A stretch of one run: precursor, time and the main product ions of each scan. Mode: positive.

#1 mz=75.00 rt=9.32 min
53.003 14
53.040 6
55.053 4
58.028 5
58.066 4
59.050 100
60.049 7
60.082 5
61.037 24
69.044 18

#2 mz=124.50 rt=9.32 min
55.055 10
58.066 66
59.051 17
59.074 20
65.040 27
70.067 22
72.082 18
118.088 100
121.030 13
122.099 10

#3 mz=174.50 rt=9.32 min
65.040 28
67.055 33
105.070 31
107.051 31
135.044 100
135.099 31
142.070 31
149.023 69
156.076 32
162.112 98

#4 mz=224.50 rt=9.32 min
59.048 16
73.064 100
131.106 25
149.023 27
159.066 12
170.060 28
173.079 11
205.156 24
207.158 37
217.106 16

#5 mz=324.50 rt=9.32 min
101.042 57
103.022 77
147.049 75
241.099 50
255.112 86
256.099 56
283.107 99
301.125 100
302.106 85
314.165 60

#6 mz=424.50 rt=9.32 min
89.059 75
133.086 100
177.114 84
207.030 24
221.139 25
295.104 34
406.249 48
409.178 29
414.763 41
415.268 32

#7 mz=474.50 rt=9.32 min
147.066 40
221.087 61
341.018 100
342.022 42
429.087 74
430.090 41
445.113 100
446.121 50
447.117 41
453.213 42

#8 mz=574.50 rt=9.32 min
553.241 37
553.316 47
562.346 58
564.361 62
567.277 38
569.296 100
570.367 56
570.704 41
571.262 53
572.378 37

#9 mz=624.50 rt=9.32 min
120.082 67
166.087 95
355.072 38
606.370 41
610.183 58
612.183 35
613.395 38
619.755 100
620.259 84
620.750 40

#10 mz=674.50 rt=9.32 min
120.082 45
177.089 100
235.108 25
324.159 44
497.203 29
611.249 28
629.362 21
654.267 31
654.763 31
659.312 29

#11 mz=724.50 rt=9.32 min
177.088 88
324.157 38
698.788 51
699.285 100
699.786 70
703.336 91
710.275 36
717.768 37
718.263 49
718.768 39

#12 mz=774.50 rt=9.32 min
752.980 60
753.482 65
756.188 73
761.489 100
761.734 58
761.822 53
762.483 50
765.989 63
766.239 59
766.484 55

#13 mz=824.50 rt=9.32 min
798.839 22
799.510 25
805.420 100
806.420 38
807.417 23
808.515 29
809.014 27
811.494 20
821.513 24
822.312 24

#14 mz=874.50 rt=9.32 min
850.450 29
851.458 32
855.527 30
860.520 22
864.050 27
864.547 31
865.044 19
866.549 22
872.546 100
872.887 26

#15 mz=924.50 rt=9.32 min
903.900 47
904.246 46
904.561 59
905.551 43
909.569 100
909.912 78
910.247 82
910.575 64
919.573 48
920.078 44

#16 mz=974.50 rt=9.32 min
940.924 66
946.601 60
946.929 90
947.265 96
947.597 72
964.346 72
964.594 71
966.592 56
971.584 100
972.353 69

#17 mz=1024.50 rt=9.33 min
1003.327 57
1003.603 55
1005.597 100
1011.274 58
1011.622 52
1013.091 54
1020.640 54
1020.980 63
1021.314 64
1021.646 52

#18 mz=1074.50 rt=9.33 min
1053.633 46
1055.553 100
1056.385 54
1056.556 92
1057.987 50
1058.348 58
1058.989 55
1060.635 58
1061.634 57
1070.632 44

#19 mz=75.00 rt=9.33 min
51.023 5
53.002 11
55.052 5
59.049 100
60.053 10
60.082 4
61.033 19
65.036 5
69.044 19
70.061 6

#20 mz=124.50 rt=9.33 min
55.054 15
58.065 75
59.049 40
59.072 24
65.039 24
70.065 19
72.080 14
77.037 13
118.086 100
121.031 17

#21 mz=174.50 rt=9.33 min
84.959 29
91.054 38
107.048 56
135.044 90
149.022 55
153.073 33
161.098 29
162.110 100
163.040 36
170.096 33

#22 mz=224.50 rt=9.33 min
59.048 16
73.063 100
131.107 29
149.024 53
155.072 13
165.057 24
170.059 33
205.160 42
207.159 61
217.107 23

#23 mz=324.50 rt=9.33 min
147.049 42
241.098 27
255.116 45
256.103 41
283.107 36
299.110 25
301.127 100
302.109 61
303.118 24
311.154 28

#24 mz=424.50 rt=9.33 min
89.059 76
133.085 100
177.110 49
221.085 19
384.234 18
406.251 25
409.186 20
414.762 36
415.252 22
416.251 18

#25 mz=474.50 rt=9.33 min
147.066 42
207.035 34
221.085 33
295.103 44
341.022 78
369.121 46
429.088 59
445.118 100
446.118 45
447.119 44

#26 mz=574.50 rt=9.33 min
553.239 32
562.352 33
563.429 32
564.357 37
565.439 28
567.329 33
569.289 100
570.364 56
570.702 31
571.264 47

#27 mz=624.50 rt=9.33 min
120.082 61
166.088 100
313.157 19
497.199 18
610.187 18
611.250 29
612.217 17
619.756 64
620.256 54
620.758 24

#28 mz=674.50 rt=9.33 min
120.082 48
177.089 100
235.108 25
324.159 46
497.200 25
629.355 23
654.266 26
654.765 32
655.259 22
659.310 29

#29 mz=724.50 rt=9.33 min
177.089 83
324.158 43
698.789 67
699.285 100
699.786 64
700.287 39
703.335 80
710.276 35
718.265 48
718.768 36

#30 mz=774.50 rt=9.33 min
752.977 43
753.479 40
755.472 39
761.482 80
761.816 41
765.445 37
766.231 38
766.474 38
770.451 100
771.459 58

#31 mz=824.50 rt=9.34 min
798.506 34
798.844 39
799.182 26
799.513 33
805.426 100
806.422 36
808.517 43
809.019 37
811.501 30
821.517 35

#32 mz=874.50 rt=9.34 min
850.449 20
851.447 31
852.484 17
855.534 23
866.543 17
866.877 16
867.214 15
869.324 15
872.550 100
872.888 19

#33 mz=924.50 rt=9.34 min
903.558 42
903.904 48
904.559 84
909.058 43
909.314 49
909.566 100
909.911 100
910.244 96
910.572 74
919.573 47

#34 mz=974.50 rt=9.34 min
946.595 86
946.922 86
947.270 100
947.595 69
959.573 63
960.591 70
964.599 61
971.367 80
971.587 74
972.372 66

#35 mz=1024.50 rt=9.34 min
983.948 38
1005.589 42
1013.596 41
1014.078 42
1015.629 39
1017.263 36
1020.627 45
1020.977 57
1021.301 100
1021.623 59

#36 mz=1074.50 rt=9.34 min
740.276 46
869.330 43
926.351 78
1045.421 51
1055.554 100
1056.387 83
1056.550 65
1057.389 45
1060.621 42
1061.115 47

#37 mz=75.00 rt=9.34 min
53.002 4
53.038 5
56.050 4
58.029 3
59.051 100
60.050 9
61.037 20
69.045 18
71.071 4
72.047 5

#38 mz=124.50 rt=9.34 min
58.065 98
59.048 41
59.072 21
65.038 34
70.066 22
72.080 20
73.064 21
77.038 16
91.053 19
118.085 100

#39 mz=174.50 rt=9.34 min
70.064 36
84.080 31
84.958 44
91.053 32
105.068 32
130.068 31
135.043 87
149.021 100
162.111 95
163.035 32

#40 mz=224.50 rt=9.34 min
59.050 16
73.065 100
77.040 14
131.106 18
149.025 36
155.072 20
170.062 30
205.162 24
207.160 37
217.110 19

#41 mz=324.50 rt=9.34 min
133.084 26
147.047 30
241.099 35
255.111 69
256.099 32
283.103 33
297.147 25
301.116 100
302.101 56
317.119 34

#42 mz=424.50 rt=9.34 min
89.058 56
133.083 100
155.096 21
177.111 53
221.136 21
392.745 21
414.761 40
415.253 30
416.253 21
421.195 19

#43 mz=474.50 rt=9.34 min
147.067 38
207.036 37
221.085 43
341.021 100
369.127 48
429.093 70
430.098 35
445.125 87
446.127 41
466.310 29

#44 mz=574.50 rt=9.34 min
553.274 35
555.286 27
558.364 29
563.416 32
564.360 46
567.299 51
569.293 100
570.372 42
570.698 30
571.264 44

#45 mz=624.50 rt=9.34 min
120.079 47
166.085 100
167.088 13
313.154 16
382.172 13
497.197 22
611.240 23
619.750 41
620.252 41
620.753 17

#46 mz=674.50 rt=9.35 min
120.080 42
177.087 100
324.156 45
497.199 25
611.242 26
654.264 27
654.758 32
655.260 23
657.708 30
658.213 24

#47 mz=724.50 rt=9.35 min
177.086 100
324.155 48
698.788 52
699.280 95
699.782 99
703.332 100
710.271 52
717.766 44
718.261 60
718.760 47

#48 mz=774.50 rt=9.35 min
147.048 13
717.409 16
761.483 22
761.815 15
765.985 16
766.232 17
766.729 14
770.457 100
771.462 50
772.460 27

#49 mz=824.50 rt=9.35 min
799.501 22
805.417 100
806.418 54
807.420 21
808.515 21
809.008 29
811.491 23
821.269 22
821.507 21
822.018 21

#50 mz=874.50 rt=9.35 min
850.449 22
851.449 23
855.525 28
857.312 17
864.040 24
864.548 25
866.879 18
869.317 21
872.545 100
872.887 22

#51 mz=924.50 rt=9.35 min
903.908 57
904.566 53
908.556 42
908.812 51
909.322 49
909.568 92
909.907 97
910.247 100
910.579 77
919.576 56

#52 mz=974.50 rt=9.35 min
946.929 91
947.276 83
957.567 66
959.594 75
960.599 66
964.347 76
964.851 67
971.384 100
971.599 83
972.378 70

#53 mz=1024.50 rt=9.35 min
983.950 96
984.286 54
984.626 65
996.607 43
1011.615 45
1016.302 56
1020.642 69
1020.981 93
1021.318 69
1021.638 100

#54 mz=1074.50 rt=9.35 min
740.283 69
869.334 61
909.322 45
926.344 100
927.352 68
1045.418 68
1046.410 49
1055.545 52
1056.392 75
1056.548 45

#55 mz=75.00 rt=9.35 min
51.027 7
53.003 13
55.054 4
59.050 100
60.049 7
60.084 5
61.040 22
69.045 19
70.063 4
73.067 4

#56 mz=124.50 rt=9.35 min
58.065 79
59.048 26
59.071 28
65.039 21
70.064 23
72.080 19
84.079 13
118.086 100
121.028 20
122.094 12

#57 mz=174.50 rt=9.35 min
79.053 27
105.068 27
120.079 29
133.066 34
135.044 42
135.084 28
149.022 80
162.113 100
163.037 47
170.091 33

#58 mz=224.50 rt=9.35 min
59.050 13
73.065 100
131.107 35
149.024 28
159.066 14
170.059 27
173.081 13
205.159 21
207.160 41
217.107 33

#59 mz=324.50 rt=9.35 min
147.045 37
241.099 32
255.110 62
256.095 44
283.107 52
301.117 100
302.101 46
311.147 48
317.111 38
321.129 40

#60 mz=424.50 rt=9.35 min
89.061 68
133.087 100
177.112 77
199.125 25
207.034 22
221.139 36
406.251 31
412.158 23
414.757 40
415.257 24

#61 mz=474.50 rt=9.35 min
147.065 45
207.035 36
221.083 54
341.021 100
369.127 38
429.089 61
430.096 35
445.123 85
446.123 62
447.125 46

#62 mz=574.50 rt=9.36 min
562.335 30
563.379 26
564.366 31
567.281 36
569.286 100
570.269 21
570.367 19
570.697 20
571.261 27
572.256 17

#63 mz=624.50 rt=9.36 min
120.079 34
166.085 100
167.089 9
313.154 13
382.172 9
497.197 15
611.242 17
619.750 27
620.251 44
620.755 14

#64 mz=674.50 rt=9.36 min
120.079 41
177.086 100
324.154 53
650.720 35
654.258 28
654.757 40
657.707 63
658.209 50
658.710 32
659.301 26

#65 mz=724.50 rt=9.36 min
177.087 76
324.156 35
654.760 28
698.786 52
699.283 100
699.783 87
700.284 36
703.333 43
718.261 33
718.765 25

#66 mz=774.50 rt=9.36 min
147.047 12
717.409 20
718.406 11
761.482 11
761.733 9
765.988 10
766.240 11
770.459 100
771.464 50
772.464 19

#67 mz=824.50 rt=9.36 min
798.506 22
805.416 100
806.418 49
808.512 26
809.013 29
811.494 25
821.269 22
821.521 34
821.768 25
822.272 29

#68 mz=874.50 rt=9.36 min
850.445 25
851.437 29
855.516 26
864.045 22
866.544 24
866.881 20
869.313 25
870.309 18
872.545 100
872.879 26

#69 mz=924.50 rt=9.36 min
904.255 48
904.567 80
905.544 45
909.326 65
909.576 82
909.910 100
910.250 87
910.576 79
919.577 55
920.575 45

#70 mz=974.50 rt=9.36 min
946.932 99
947.278 99
959.588 73
960.326 72
960.597 81
964.350 83
964.606 77
971.367 100
971.594 94
972.594 66

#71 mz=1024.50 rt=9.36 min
1001.610 62
1002.301 53
1005.092 59
1005.587 62
1020.649 74
1020.975 89
1021.311 100
1021.651 61
1021.971 59
1022.638 50

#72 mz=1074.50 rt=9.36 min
740.282 56
869.329 48
909.321 37
926.350 100
927.349 73
1045.422 73
1046.420 55
1055.552 39
1056.398 78
1057.384 54

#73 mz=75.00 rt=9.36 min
51.021 4
53.003 15
53.038 5
56.049 9
59.051 100
60.082 8
61.040 15
65.040 4
69.045 23
70.068 4

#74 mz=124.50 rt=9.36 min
58.065 98
59.049 50
59.071 19
65.039 29
70.065 20
77.039 21
79.054 20
91.053 17
118.086 100
121.031 17

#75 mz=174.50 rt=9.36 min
73.066 36
117.064 46
135.042 63
149.024 100
150.023 39
151.110 40
159.099 42
162.114 93
163.041 46
170.094 37

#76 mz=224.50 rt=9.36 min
59.048 18
73.064 100
131.107 39
149.023 38
170.060 29
173.082 23
205.159 35
207.160 44
217.108 35
220.186 19

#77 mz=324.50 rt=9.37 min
147.045 46
241.095 35
255.110 59
256.095 44
283.107 53
301.117 100
302.108 77
311.147 36
317.115 33
321.128 30

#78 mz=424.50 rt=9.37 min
89.059 41
133.086 100
177.113 72
221.141 37
385.170 21
411.139 22
414.269 22
414.764 33
415.259 21
416.165 22

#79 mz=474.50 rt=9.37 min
147.064 46
221.085 49
281.053 35
295.106 32
341.018 100
369.124 45
429.092 54
445.124 91
446.123 33
451.179 37

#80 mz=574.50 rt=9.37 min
553.315 42
562.358 21
563.417 25
564.355 26
567.286 36
569.297 100
570.299 20
570.353 20
571.274 22
572.374 18

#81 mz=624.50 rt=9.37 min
120.079 37
166.086 100
167.090 14
313.155 15
382.172 11
497.196 17
611.244 20
619.753 30
620.254 40
620.758 15

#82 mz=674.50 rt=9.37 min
120.079 45
177.087 100
324.154 53
611.242 28
654.262 27
654.759 44
655.256 30
657.709 56
658.207 52
658.709 29

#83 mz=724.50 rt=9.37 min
177.086 82
324.154 40
698.786 41
699.277 100
699.781 85
700.282 38
703.331 83
710.272 41
718.259 52
718.761 38

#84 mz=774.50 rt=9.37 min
147.046 14
717.410 22
718.411 10
761.485 17
761.734 9
765.984 9
766.235 9
770.456 100
771.460 52
772.463 22

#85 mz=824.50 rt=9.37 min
798.504 29
799.504 34
805.417 100
806.423 43
808.512 39
809.012 33
809.515 25
811.491 37
821.512 39
821.770 28

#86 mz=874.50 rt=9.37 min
850.449 21
851.444 20
855.534 27
864.540 21
866.353 23
866.549 21
869.331 22
872.326 27
872.549 100
872.887 30

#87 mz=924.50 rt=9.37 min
903.561 54
903.910 43
904.562 62
905.560 37
908.561 51
909.316 62
909.571 78
909.906 73
910.238 100
910.580 80

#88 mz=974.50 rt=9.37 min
946.599 86
946.931 95
947.274 74
947.604 61
957.571 66
964.347 61
964.602 74
964.851 56
966.589 60
971.377 100

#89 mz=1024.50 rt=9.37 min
1001.604 51
1005.583 100
1011.614 62
1014.601 48
1015.641 59
1016.617 50
1020.631 63
1020.978 80
1021.307 69
1021.622 66

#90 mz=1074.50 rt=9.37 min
740.281 68
869.326 49
909.323 43
926.347 100
927.350 47
1045.417 61
1046.413 40
1055.547 41
1056.383 77
1057.397 50

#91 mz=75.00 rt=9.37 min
53.002 11
53.039 8
56.051 4
59.049 100
60.049 11
60.080 5
61.038 14
65.036 4
69.043 9
70.063 5

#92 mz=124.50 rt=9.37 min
58.065 50
59.048 33
59.070 15
61.032 10
65.036 16
70.063 21
73.063 22
77.037 11
118.086 100
119.090 20

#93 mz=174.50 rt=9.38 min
91.056 27
130.082 41
135.045 56
145.058 26
149.024 52
152.069 31
156.090 28
162.111 100
163.040 39
163.115 27

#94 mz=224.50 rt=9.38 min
59.049 15
73.064 100
131.106 35
149.022 39
159.063 13
170.058 16
173.081 13
205.159 31
207.158 44
217.109 26

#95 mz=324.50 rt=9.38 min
147.049 32
241.095 25
255.113 39
256.104 44
257.100 24
283.108 48
301.119 100
302.111 41
303.118 24
321.127 35

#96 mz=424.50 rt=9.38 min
89.061 58
133.086 100
177.112 67
185.117 21
221.141 30
406.250 29
409.185 23
413.252 25
414.766 20
415.276 26

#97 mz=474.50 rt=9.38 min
147.066 34
221.083 39
295.105 39
341.016 100
369.122 34
429.093 61
445.119 74
446.124 36
449.122 40
453.224 40

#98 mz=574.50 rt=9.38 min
553.323 28
554.322 12
555.292 13
562.343 14
563.421 13
564.365 22
567.287 29
569.296 100
570.298 22
571.272 32

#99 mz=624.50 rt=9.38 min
120.080 53
166.086 100
167.089 16
313.155 18
497.198 19
537.214 14
611.243 28
619.756 54
620.255 58
620.758 28

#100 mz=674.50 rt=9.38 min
120.079 39
177.086 100
324.156 50
611.244 29
650.730 38
654.758 38
655.259 32
657.707 72
658.208 59
658.710 38

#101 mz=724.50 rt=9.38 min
120.080 38
177.086 95
324.153 46
698.787 61
699.281 100
699.782 92
700.283 53
703.332 73
710.273 41
718.259 50

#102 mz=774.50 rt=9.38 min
147.046 12
191.073 7
717.410 20
718.408 10
761.482 11
765.980 8
766.233 7
770.454 100
771.457 50
772.460 21

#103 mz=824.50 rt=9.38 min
798.847 33
799.180 33
805.420 100
806.417 37
808.515 46
809.018 33
811.501 30
817.520 29
821.515 57
821.777 42

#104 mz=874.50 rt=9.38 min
851.438 28
855.527 34
860.528 23
864.044 22
864.547 20
866.882 25
869.326 32
872.311 46
872.547 100
872.883 38

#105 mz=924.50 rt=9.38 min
903.569 51
903.906 52
904.569 47
909.062 42
909.313 62
909.569 70
909.917 100
910.251 80
910.572 78
920.074 37

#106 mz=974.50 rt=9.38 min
941.274 39
946.917 41
947.266 54
958.559 41
964.343 56
964.589 58
964.854 46
971.374 100
971.592 42
972.365 52

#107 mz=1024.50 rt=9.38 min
1004.594 64
1005.588 66
1009.314 73
1015.639 81
1016.614 73
1017.603 72
1018.626 61
1020.637 83
1020.985 92
1021.313 100

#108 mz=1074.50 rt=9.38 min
740.283 58
869.325 54
909.315 37
926.357 100
927.350 57
1045.432 61
1046.425 58
1055.404 42
1055.547 48
1056.398 66

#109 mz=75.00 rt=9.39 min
51.023 5
53.002 12
53.040 5
58.032 6
58.066 7
59.050 100
60.052 5
61.033 14
69.047 12
70.065 5

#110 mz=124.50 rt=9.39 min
58.066 57
59.049 31
59.072 25
65.039 22
70.063 20
73.064 23
109.011 12
118.086 100
119.087 12
121.030 23

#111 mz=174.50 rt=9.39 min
93.064 37
105.070 25
135.044 49
135.111 24
149.024 64
153.127 27
158.107 26
162.113 100
163.040 36
170.096 30

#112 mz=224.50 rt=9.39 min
59.048 15
73.064 100
131.104 28
149.022 27
159.065 12
170.059 13
173.083 14
205.159 23
207.159 40
217.107 24

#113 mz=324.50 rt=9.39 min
147.050 44
241.100 37
255.114 88
256.100 47
257.095 36
283.111 44
301.128 100
302.108 67
315.135 37
321.135 42

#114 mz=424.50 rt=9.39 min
89.059 55
133.084 100
177.112 51
194.030 24
207.032 32
221.136 46
406.251 39
414.200 23
415.253 26
421.185 24

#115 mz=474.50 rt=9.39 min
147.067 42
207.031 51
221.083 71
281.052 45
341.015 100
342.021 41
429.088 75
445.122 76
446.118 44
447.113 41

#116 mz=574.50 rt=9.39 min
545.325 14
553.240 16
553.322 39
555.283 17
562.336 20
564.365 26
565.355 15
567.276 29
569.298 100
570.296 32

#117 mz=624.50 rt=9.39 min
120.080 44
166.085 100
167.089 11
313.155 17
382.172 12
497.197 19
611.240 24
619.753 41
620.253 52
620.754 25

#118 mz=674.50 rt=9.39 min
120.080 40
177.086 100
324.154 47
611.241 24
650.723 26
654.259 25
654.759 39
657.708 47
658.211 42
658.709 29

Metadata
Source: Homo sapiens
MS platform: TripleTOF 5600+
Sample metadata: material: serum; clinical group: NASH without carcinoma; method: SWATH positive mode
Project: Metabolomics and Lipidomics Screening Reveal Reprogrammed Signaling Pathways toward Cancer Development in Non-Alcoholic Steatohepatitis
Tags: NASH, HCC, Cancer, Metabolomics
Accession: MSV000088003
